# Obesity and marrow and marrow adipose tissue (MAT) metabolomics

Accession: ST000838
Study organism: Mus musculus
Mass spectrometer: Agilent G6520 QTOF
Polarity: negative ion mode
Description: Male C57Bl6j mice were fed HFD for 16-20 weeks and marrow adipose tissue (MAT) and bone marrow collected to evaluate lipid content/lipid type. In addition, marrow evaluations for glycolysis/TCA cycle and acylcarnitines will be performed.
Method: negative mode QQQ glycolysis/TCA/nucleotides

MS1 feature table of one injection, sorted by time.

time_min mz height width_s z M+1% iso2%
22.58 445.246 9.3e2 21 - - -
22.58 516.293 8.8e2 25 - - -
22.58 474.266 8.3e2 12 - - -
22.58 347.086 7.9e2 9 - - -
22.59 326.026 9.9e2 29 - - -
22.59 412.828 8.9e2 93 - - -
22.59 275.223 7.3e2 57 - - -
22.61 238.981 7.8e2 72 - - -
22.63 331.107 1.1e3 10 - - -
22.63 491.271 1.0e3 54 - - -
22.63 398.865 1.0e3 109 - - -
22.63 475.290 7.7e2 17 - - -
22.63 543.300 7.1e2 16 - - -
22.64 348.878 1.2e3 5 - - -
22.64 531.301 1.1e3 20 - - -
22.64 486.253 9.2e2 7 - - -
22.64 506.295 8.7e2 11 - - -
22.64 527.280 8.0e2 22 - - -
22.64 328.964 6.9e2 10 - - -
22.66 248.046 9.5e2 58 - - -
22.66 317.098 7.7e2 22 - - -
22.68 419.215 8.4e2 9 - - -
22.68 230.918 6.8e2 23 - - -
22.68 371.875 6.8e2 10 - - -
22.69 447.273 9.7e2 36 - - -
22.69 404.996 7.9e2 22 - - -
22.69 356.999 7.7e2 45 - - -
22.73 297.825 1.3e3 29 - - -
22.73 253.021 1.1e3 15 - - -
22.73 502.265 1.0e3 10 - - -
22.73 275.110 7.3e2 14 - - -
22.74 288.071 9.2e2 7 - - -
22.74 697.354 8.7e2 68 - - -
22.74 332.140 7.1e2 10 - - -
22.76 299.822 9.6e2 66 - - -
22.76 474.258 9.2e2 21 - - -
22.76 519.283 7.5e2 10 - - -
22.76 459.313 7.4e2 11 - - -
22.77 348.882 8.4e2 6 - - -
22.77 514.296 8.2e2 24 - - -
22.77 419.218 8.1e2 26 - - -
22.79 458.226 9.4e2 22 - - -
22.81 673.352 7.1e2 9 - - -
22.81 534.811 7.1e2 66 - - -
22.84 531.307 9.6e2 11 - - -
22.86 506.304 8.8e2 24 - - -
22.87 371.870 9.2e2 53 - - -
22.87 288.070 7.4e2 20 - - -
22.89 318.150 7.1e2 29 - - -
22.89 419.280 6.8e2 6 - - -
22.91 352.862 1.2e3 37 - - -
22.91 472.257 1.2e3 25 - - -
22.91 502.270 1.1e3 29 - - -
22.91 460.236 8.8e2 49 - - -
22.91 637.347 7.8e2 27 - - -
22.91 727.363 7.1e2 34 - - -
22.92 291.100 1.0e3 21 - - -
22.92 134.895 9.9e2 59 - - -
22.92 299.821 9.0e2 9 - - -
22.94 445.248 8.0e2 6 - - -
22.96 287.063 7.1e2 21 - - -
22.96 389.129 7.0e2 16 - - -
22.96 192.073 7.0e2 10 - - -
22.97 477.271 1.1e3 29 - - -
22.97 219.846 8.5e2 17 - - -
22.99 368.890 8.5e2 52 - - -
23.01 347.089 1.1e3 18 - - -
23.01 450.307 6.7e2 11 - - -
23.02 331.101 7.2e2 9 - - -
23.04 257.821 1.2e3 24 - - -
23.04 212.931 1.0e3 10 - - -
23.04 326.023 9.1e2 13 - - -
23.04 180.991 8.6e2 67 - - -
23.04 531.316 8.1e2 6 - - -
23.04 401.202 7.3e2 52 - - -
23.06 253.019 1.1e3 31 - - -
23.06 250.983 9.8e2 18 - - -
23.06 663.352 8.7e2 32 - - -
23.06 485.268 7.9e2 47 - - -
23.06 250.938 7.4e2 20 - - -
23.07 446.247 1.0e3 19 - - -
23.09 673.345 9.0e2 76 - - -
23.12 195.035 6.7e2 14 - - -
23.14 255.823 9.8e2 17 - - -
23.16 390.257 1.0e3 54 - - -
23.16 329.095 8.7e2 17 - - -
23.16 238.981 8.6e2 55 - - -
23.16 532.316 8.5e2 25 - - -
23.17 297.824 9.9e2 21 - - -
23.19 499.280 8.8e2 32 - - -
23.19 341.033 7.2e2 13 - - -
23.19 276.053 7.1e2 18 - - -
23.19 518.281 6.9e2 8 - - -
23.21 212.933 1.2e3 16 - - -
23.21 464.272 8.8e2 14 - - -
23.21 285.052 7.1e2 15 - - -
23.24 230.919 8.7e2 29 - - -
23.24 299.825 7.3e2 15 - - -
23.26 637.342 8.1e2 43 - - -
23.26 389.124 8.1e2 22 - - -
23.26 368.884 7.6e2 8 - - -
23.26 331.106 7.2e2 11 - - -
23.26 447.266 7.1e2 9 - - -
23.27 329.092 9.9e2 15 - - -
23.27 209.065 9.8e2 55 - - -
23.27 315.908 7.3e2 67 - - -
23.27 419.277 6.7e2 16 - - -
23.31 248.048 8.1e2 4 - - -
23.31 230.920 7.2e2 14 - - -
23.31 291.097 7.0e2 12 - - -
23.32 477.267 1.1e3 29 - - -
23.32 416.272 8.1e2 101 - - -
23.34 214.917 9.5e2 26 - - -
23.34 474.257 7.9e2 22 - - -
23.34 519.274 6.9e2 27 - - -
23.36 447.277 8.6e2 8 - - -
23.36 275.222 8.2e2 84 - - -
23.36 276.051 7.2e2 15 - - -
23.36 173.076 7.1e2 9 - - -
23.37 250.979 1.3e3 18 - - -
23.37 326.024 8.7e2 42 - - -
23.37 209.063 8.6e2 14 - - -
23.37 331.103 7.8e2 31 - - -
23.37 134.896 7.4e2 9 - - -
23.37 432.265 7.2e2 8 - - -
23.39 329.926 1.1e3 122 - - -
23.39 444.868 7.8e2 175 - - -
23.39 356.999 7.6e2 7 - - -
23.40 449.294 1.2e3 64 - - -
23.40 348.882 1.1e3 34 - - -
23.40 464.268 9.1e2 10 - - -
23.40 499.287 7.8e2 13 - - -
23.40 128.037 7.1e2 45 - - -
23.40 527.280 7.0e2 7 - - -
23.40 663.351 6.9e2 79 - - -
23.42 491.273 7.9e2 22 - - -
23.42 59.015 7.8e2 57 - - -
23.44 402.998 1.2e3 41 - - -
23.44 347.090 1.0e3 50 - - -
23.45 352.863 1.2e3 15 - - -
23.45 270.901 1.1e3 24 - - -
23.45 255.826 1.0e3 21 - - -
23.47 408.284 8.2e2 41 - - -
23.47 197.040 6.8e2 10 - - -
23.49 475.278 7.0e2 14 - - -
23.49 471.264 6.8e2 11 - - -
23.50 356.997 8.2e2 35 - - -
23.52 418.231 1.0e3 22 - - -
23.52 371.873 7.0e2 28 - - -
23.52 516.287 6.7e2 7 - - -
23.54 250.978 1.2e3 11 - - -
23.54 255.824 9.6e2 42 - - -
23.54 388.134 9.2e2 43 - - -
23.54 134.895 8.8e2 52 - - -
23.54 285.102 7.4e2 7 - - -
23.55 490.285 1.2e3 32 - - -
23.55 472.252 8.9e2 57 - - -
23.55 230.917 8.9e2 41 - - -
23.57 297.826 7.6e2 24 - - -
23.57 304.065 7.3e2 14 - - -
23.57 475.293 6.7e2 11 - - -
23.59 270.936 8.5e2 22 - - -
23.60 472.249 1.2e3 12 - - -
23.60 531.303 8.0e2 20 - - -
23.62 257.823 1.0e3 11 - - -
23.62 447.269 7.7e2 21 - - -
23.62 532.315 7.5e2 19 - - -
23.62 485.265 7.2e2 35 - - -
23.65 177.043 8.8e2 29 - - -
23.65 291.099 7.8e2 18 - - -
23.65 527.281 6.7e2 13 - - -
23.69 474.266 7.6e2 23 - - -
23.72 209.065 9.3e2 30 - - -
23.74 248.050 8.3e2 8 - - -
23.74 257.820 7.6e2 12 - - -
23.74 275.110 7.3e2 11 - - -
23.75 504.304 1.2e3 6 - - -
23.77 253.020 1.2e3 48 - - -
23.77 195.813 1.1e3 65 - - -
23.77 434.300 1.0e3 25 - - -
23.77 367.890 9.2e2 186 - - -
23.77 418.236 8.1e2 7 - - -
23.77 199.806 7.2e2 73 - - -
23.79 447.275 9.6e2 30 - - -
23.79 270.900 9.0e2 21 - - -
23.79 464.272 8.8e2 31 - - -
23.80 475.280 7.4e2 12 - - -
23.80 287.063 7.0e2 35 - - -
23.82 238.983 8.3e2 16 - - -
23.82 275.107 7.2e2 16 - - -
23.84 517.279 1.3e3 50 - - -
23.84 329.096 9.8e2 44 - - -
23.84 348.882 8.4e2 39 - - -
23.84 299.823 7.1e2 32 - - -
23.87 446.242 1.2e3 78 - - -
23.89 257.822 8.5e2 33 - - -
23.89 579.332 7.4e2 51 - - -
23.90 534.812 7.8e2 50 1 50 -
23.92 193.056 8.1e2 21 - - -
23.92 435.284 7.8e2 31 - - -
23.92 420.226 6.9e2 26 - - -
23.94 368.890 8.7e2 7 - - -
23.94 372.870 8.3e2 87 - - -
23.95 233.057 1.2e3 6 - - -
23.95 517.286 8.9e2 9 - - -
23.97 274.052 1.2e3 8 - - -
23.99 297.825 8.4e2 19 - - -
23.99 180.993 7.3e2 4 - - -
24.00 188.984 8.4e2 65 - - -
24.02 356.998 7.9e2 62 - - -
24.02 116.964 6.9e2 29 - - -
24.03 515.291 1.3e3 14 1 54 -
24.03 250.978 1.0e3 22 - - -
24.03 371.872 7.4e2 20 - - -
24.05 235.925 9.0e2 88 - - -
24.05 196.994 7.3e2 72 - - -
24.07 439.879 9.0e2 124 - - -
24.07 316.064 7.0e2 28 - - -
24.10 517.279 9.0e2 12 - - -
24.10 430.839 8.3e2 48 - - -
24.10 331.098 6.8e2 8 - - -
24.12 214.916 9.8e2 28 - - -
24.15 477.269 1.1e3 96 - - -
24.15 309.106 7.0e2 14 - - -
24.15 499.285 6.9e2 14 - - -
24.17 444.865 9.3e2 26 - - -
24.17 418.229 8.2e2 9 - - -
24.18 513.299 1.2e3 36 - - -
24.20 180.991 8.5e2 97 - - -
24.20 518.853 7.7e2 104 1 54 -
24.23 517.288 8.5e2 7 - - -
24.23 532.314 7.3e2 27 - - -
24.23 502.265 7.2e2 16 - - -
24.25 445.243 7.8e2 27 - - -
24.25 315.907 6.9e2 55 - - -
24.27 390.256 7.4e2 42 - - -
24.27 474.247 6.8e2 5 - - -
24.28 276.052 7.0e2 24 - - -
24.30 371.869 7.8e2 12 - - -
24.32 412.826 8.3e2 87 - - -
24.32 441.875 7.0e2 103 - - -
24.33 255.823 7.5e2 33 - - -
24.33 499.280 7.4e2 56 - - -
24.35 274.055 1.1e3 22 - - -
24.37 212.930 1.3e3 9 - - -
24.37 119.018 1.2e3 37 - - -
24.37 518.853 1.0e3 31 - - -
24.37 371.874 7.0e2 7 - - -
24.38 248.046 1.0e3 71 - - -
24.38 372.869 7.1e2 50 - - -
24.40 238.980 1.1e3 55 - - -
24.40 191.022 1.0e3 85 - - -
24.40 532.323 7.6e2 19 - - -
24.40 195.039 7.4e2 10 - - -
24.42 331.925 1.1e3 14 - - -
24.42 419.218 8.2e2 8 - - -
24.42 329.093 7.5e2 27 - - -
24.43 434.299 9.0e2 26 - - -
24.45 501.264 1.0e3 11 - - -
24.45 326.026 7.1e2 23 - - -
24.45 527.279 6.6e2 65 - - -
24.47 473.271 1.1e3 38 - - -
24.47 502.260 6.6e2 27 - - -
24.48 367.892 7.8e2 12 - - -
24.48 472.256 7.7e2 13 - - -
24.48 188.983 7.4e2 43 - - -
24.50 430.834 7.9e2 5 - - -
24.52 177.041 1.0e3 71 - - -
24.53 475.845 8.6e2 80 - - -
24.55 253.021 1.1e3 22 - - -
24.55 418.231 7.6e2 18 - - -
24.55 531.301 7.0e2 5 - - -
24.55 287.065 6.8e2 34 - - -
24.57 490.281 1.0e3 36 - - -
24.57 173.077 9.1e2 181 - - -
24.58 635.354 7.9e2 9 1 40 -
24.58 343.997 7.1e2 53 - - -
24.58 521.983 6.9e2 13 - - -
24.60 230.919 9.6e2 34 - - -
24.60 315.906 7.0e2 15 - - -
24.60 474.253 6.8e2 20 - - -
24.62 517.280 8.5e2 21 - - -
24.62 368.886 6.7e2 79 - - -
24.63 248.045 8.8e2 5 - - -
24.63 432.268 7.3e2 26 - - -
24.63 356.995 6.8e2 10 - - -
24.65 209.066 9.6e2 27 - - -
24.65 447.273 7.0e2 15 - - -
24.68 329.096 7.7e2 47 - - -
24.70 257.821 7.1e2 38 - - -
24.70 285.050 6.7e2 44 - - -
24.71 446.245 6.9e2 63 - - -
24.73 472.251 7.9e2 102 - - -
24.73 430.837 7.8e2 34 - - -
24.75 348.880 7.1e2 32 - - -
24.76 513.293 8.3e2 11 - - -
24.76 418.237 8.2e2 8 - - -
24.78 315.907 8.2e2 35 - - -
24.78 174.060 8.0e2 60 - - -
24.78 412.830 7.0e2 6 - - -
24.80 398.866 1.2e3 222 - - -
24.80 233.061 9.8e2 12 - - -
24.80 490.285 7.9e2 17 - - -
24.80 445.248 6.9e2 10 - - -
24.81 444.241 1.2e3 11 - - -
24.81 500.841 6.9e2 22 - - -
24.83 518.855 7.8e2 9 - - -
24.86 119.017 8.8e2 6 - - -
24.90 297.825 7.6e2 94 - - -
24.90 390.255 7.2e2 22 - - -
24.95 261.059 1.2e3 102 - - -
24.95 473.275 1.1e3 15 - - -
24.95 518.850 8.1e2 14 - - -
24.95 341.034 7.5e2 28 - - -
24.95 517.278 6.9e2 4 - - -
24.96 444.868 7.9e2 54 - - -
24.96 177.045 7.9e2 17 - - -
24.96 635.361 7.7e2 61 - - -
25.00 119.015 1.2e3 7 - - -
25.00 412.827 8.8e2 97 - - -
25.00 476.842 8.2e2 19 - - -
25.00 491.269 6.7e2 19 - - -
25.01 250.981 7.6e2 11 - - -
25.03 372.868 7.3e2 35 - - -
25.03 513.305 7.1e2 17 - - -
25.05 256.240 9.0e2 8 - - -
25.05 230.918 7.9e2 41 - - -
25.05 473.267 7.1e2 8 - - -
25.10 238.981 7.9e2 40 - - -
25.10 291.096 6.7e2 10 - - -
25.11 331.922 1.2e3 252 - - -
25.11 529.292 9.7e2 32 - - -
25.16 248.047 8.5e2 79 - - -
25.16 530.319 8.2e2 27 - - -
25.18 209.066 8.7e2 26 - - -
25.18 502.265 6.7e2 20 - - -
25.20 444.241 1.1e3 7 - - -
25.25 327.023 1.0e3 10 - - -
25.25 430.835 7.3e2 14 - - -
25.25 416.272 6.9e2 51 - - -
25.28 191.021 7.2e2 21 - - -
25.28 414.876 6.8e2 31 - - -
25.30 513.297 8.8e2 42 - - -
25.30 475.846 7.9e2 106 - - -
25.31 208.073 9.1e2 118 - - -
25.33 315.911 7.4e2 13 - - -
25.33 402.997 7.1e2 25 - - -
25.33 334.143 6.9e2 16 - - -
25.36 444.245 9.7e2 25 - - -
25.36 191.023 8.2e2 18 - - -
25.36 250.984 7.6e2 19 - - -
25.38 371.871 9.0e2 79 - - -
25.39 430.842 7.8e2 18 - - -
25.41 173.077 9.3e2 98 - - -
25.41 275.108 8.0e2 93 - - -
25.43 517.278 7.4e2 5 - - -
25.43 464.273 6.8e2 34 - - -
25.44 504.299 9.0e2 32 - - -
25.44 462.268 8.9e2 7 - - -
25.46 505.283 8.5e2 59 - - -
25.46 316.907 6.7e2 11 - - -
25.48 329.092 8.4e2 12 - - -
25.49 233.062 1.1e3 27 - - -
25.49 529.293 8.3e2 46 - - -
25.49 372.870 7.2e2 25 - - -
25.49 368.888 6.7e2 12 - - -
25.51 285.051 7.6e2 17 - - -
25.53 119.018 1.2e3 31 - - -
25.54 329.096 6.8e2 4 - - -
25.59 177.042 8.7e2 42 - - -
25.61 530.322 8.5e2 28 - - -
25.63 412.831 7.5e2 8 - - -
25.64 192.071 7.4e2 57 - - -
25.66 462.274 1.2e3 49 - - -
25.66 193.057 7.9e2 43 - - -
25.66 250.982 7.8e2 10 - - -
25.71 291.097 7.3e2 13 - - -
25.73 230.918 1.0e3 26 - - -
25.73 477.268 8.4e2 50 - - -
25.73 473.275 7.3e2 20 - - -
25.74 261.062 1.1e3 10 - - -
25.76 430.839 8.4e2 61 - - -
25.78 235.926 8.2e2 33 - - -
25.79 329.926 1.1e3 87 - - -
25.79 315.906 6.9e2 14 - - -
25.81 414.871 6.8e2 6 - - -
25.84 380.909 1.0e3 197 - - -
25.84 208.075 1.0e3 29 - - -
25.84 513.301 9.5e2 34 - - -
25.86 367.891 6.9e2 27 - - -
25.88 238.981 6.7e2 41 - - -
25.91 209.067 9.5e2 48 - - -
25.93 253.023 1.1e3 16 - - -
25.93 372.872 7.4e2 33 - - -
25.94 456.834 1.0e3 170 - - -
26.01 368.891 6.8e2 39 - - -
26.01 476.844 6.7e2 65 - - -
26.02 194.938 8.3e2 39 - - -
26.02 477.271 6.9e2 4 - - -
26.04 191.024 7.9e2 5 - - -
